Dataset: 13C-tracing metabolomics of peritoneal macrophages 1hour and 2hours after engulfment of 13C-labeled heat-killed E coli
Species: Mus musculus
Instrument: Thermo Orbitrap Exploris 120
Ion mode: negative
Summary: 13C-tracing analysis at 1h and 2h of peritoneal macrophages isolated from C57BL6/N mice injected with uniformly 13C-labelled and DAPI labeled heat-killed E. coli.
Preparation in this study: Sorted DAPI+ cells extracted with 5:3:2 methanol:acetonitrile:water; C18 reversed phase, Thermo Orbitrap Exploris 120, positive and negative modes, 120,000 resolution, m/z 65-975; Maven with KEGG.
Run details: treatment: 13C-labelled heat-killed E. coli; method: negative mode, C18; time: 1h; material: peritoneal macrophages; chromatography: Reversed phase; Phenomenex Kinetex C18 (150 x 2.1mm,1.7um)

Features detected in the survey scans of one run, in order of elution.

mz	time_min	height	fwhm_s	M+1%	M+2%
127.001	4.29	4.5e5	12	-	-
80.917	4.29	4.1e5	12	-	-
160.893	4.30	4.8e5	6	-	-
96.960	4.30	8.4e4	20	-	-
121.030	4.30	6.7e4	27	-	-
68.014	4.30	1.4e5	10	-	-
93.021	4.30	1.3e5	8	-	-
166.994	4.30	1.1e5	8	-	-
204.971	4.30	5.8e4	2	-	-
83.025	4.31	3.3e5	2	-	-
161.894	4.31	2.9e5	4	-	-
114.934	4.31	1.9e5	6	-	-
192.911	4.31	1.6e5	16	-	-
136.892	4.31	3.8e5	4	-	-
164.896	4.32	3.2e5	38	-	-
68.014	4.34	1.5e5	5	-	-
109.041	4.34	8.9e4	16	-	-
160.893	4.35	4.5e5	2	-	-
160.038	4.35	8.6e4	20	-	-
195.906	4.35	4.1e5	2	-	-
117.929	4.36	4.3e5	4	-	-
112.986	4.36	4.1e5	4	-	-
83.025	4.36	3.4e5	5	-	-
80.917	4.36	4.0e5	3	-	-
120.032	4.37	3.1e5	40	-	-
161.894	4.37	2.8e5	3	-	-
159.894	4.37	4.6e5	4	-	-
126.965	4.37	4.5e5	3	-	-
156.895	4.37	4.2e5	12	-	-
136.892	4.39	3.6e5	3	-	-
80.002	4.40	9.0e4	15	-	-
136.892	4.41	3.2e5	3	-	-
83.025	4.41	2.6e5	2	-	-
118.927	4.41	1.1e5	4	-	-
117.929	4.41	3.7e5	2	-	-
159.894	4.42	4.4e5	6	-	-
93.021	4.42	1.3e5	10	-	-
126.965	4.42	4.4e5	2	-	-
161.894	4.43	2.7e5	3	-	-
162.893	4.43	6.8e5	2	-	-
68.014	4.44	1.2e5	3	-	-
156.895	4.45	4.0e5	26	-	-
127.001	4.45	4.0e5	2	-	-
114.934	4.45	1.8e5	7	-	-
166.994	4.45	9.1e4	12	-	-
136.892	4.46	3.2e5	3	-	-
160.893	4.46	5.0e5	2	-	-
161.894	4.46	2.8e5	7	-	-
158.893	4.46	2.7e5	9	-	-
126.965	4.46	4.6e5	2	-	-
83.025	4.46	3.1e5	4	-	-
94.981	4.46	1.7e5	14	-	-
118.927	4.47	9.4e4	1	-	-
80.002	4.48	8.9e4	9	-	-
141.017	4.50	4.6e5	2	-	-
83.025	4.50	2.7e5	2	-	-
132.923	4.50	1.0e5	10	-	-
84.991	4.50	1.0e5	10	-	-
80.917	4.51	4.1e5	2	-	-
159.894	4.51	4.3e5	1	-	-
136.892	4.51	3.0e5	2	-	-
160.893	4.52	4.6e5	3	-	-
114.934	4.52	1.6e5	1	-	-
117.929	4.54	3.7e5	4	-	-
118.927	4.54	1.0e5	18	-	-
159.894	4.55	4.2e5	2	-	-
83.025	4.55	3.6e5	4	-	-
126.965	4.55	4.4e5	2	-	-
114.934	4.55	1.7e5	1	-	-
80.917	4.55	3.9e5	2	-	-
160.893	4.56	4.5e5	1	-	-
114.934	4.56	1.6e5	3	-	-
141.017	4.57	4.6e5	9	-	-
96.970	4.57	1.6e5	6	-	-
112.986	4.57	4.1e5	16	-	-
136.892	4.57	3.5e5	2	-	-
161.894	4.57	2.7e5	5	-	-
93.021	4.57	1.2e5	1	-	-
132.923	4.57	1.1e5	19	-	-
117.929	4.58	3.6e5	8	-	-
136.892	4.59	3.0e5	3	-	-
127.001	4.59	3.9e5	7	-	-
98.025	4.59	7.7e4	27	-	-
160.893	4.60	4.8e5	4	-	-
158.893	4.60	2.7e5	9	-	-
159.894	4.61	4.4e5	8	-	-
83.025	4.63	2.9e5	2	-	-
136.892	4.63	2.8e5	1	-	-
68.014	4.63	1.5e5	4	-	-
93.021	4.63	1.3e5	4	-	-
114.934	4.64	1.6e5	4	-	-
98.025	4.64	7.1e4	4	-	-
80.002	4.64	8.8e4	7	-	-
162.893	4.65	6.5e5	3	-	-
96.970	4.65	1.4e5	3	-	-
161.894	4.65	2.7e5	3	-	-
80.917	4.66	3.9e5	8	-	-
83.025	4.66	2.8e5	4	-	-
126.965	4.66	4.6e5	9	-	-
160.893	4.66	4.5e5	4	-	-
136.892	4.66	2.9e5	2	-	-
94.981	4.66	1.3e5	9	-	-
127.001	4.67	3.9e5	5	-	-
158.893	4.68	2.4e5	2	-	-
162.893	4.69	6.5e5	1	-	-
78.919	4.69	3.9e5	35	-	-
162.893	4.71	6.5e5	5	-	-
68.014	4.71	1.7e5	4	-	-
160.893	4.71	4.3e5	2	-	-
80.917	4.72	3.9e5	3	-	-
127.001	4.72	3.6e5	5	-	-
159.894	4.73	4.0e5	2	-	-
160.893	4.74	4.4e5	2	-	-
126.965	4.74	4.3e5	2	-	-
126.965	4.77	4.6e5	2	-	-
80.917	4.77	3.9e5	10	-	-
187.010	4.78	8.0e4	4	-	-
68.014	4.79	1.4e5	3	-	-
121.030	4.81	6.1e4	6	-	-
127.001	4.82	3.7e5	8	-	-
158.893	4.82	2.3e5	7	-	-
75.009	4.83	1.2e5	30	-	-
120.032	4.85	2.9e5	9	-	-
109.041	4.87	6.4e4	9	-	-
195.906	4.87	2.5e5	5	-	-
132.923	4.91	1.1e5	4	-	-
120.032	4.92	3.0e5	2	-	-
80.917	4.93	3.7e5	1	-	-
117.929	4.93	3.3e5	1	-	-
127.001	4.94	3.8e5	2	-	-
103.040	4.94	2.1e5	6	-	-
202.987	4.94	1.0e5	6	-	-
132.923	4.94	1.0e5	1	-	-
118.927	4.94	8.8e4	9	-	-
80.917	4.95	4.0e5	4	-	-
78.919	4.95	3.8e5	2	-	-
120.032	4.95	3.0e5	1	-	-
117.929	4.96	3.0e5	1	-	-
164.896	4.96	2.4e5	3	-	-
164.896	4.97	2.3e5	1	-	-
118.927	4.97	7.7e4	3	-	-
126.965	4.98	4.4e5	13	-	-
103.040	4.98	2.2e5	2	-	-
127.001	5.00	3.5e5	1	-	-
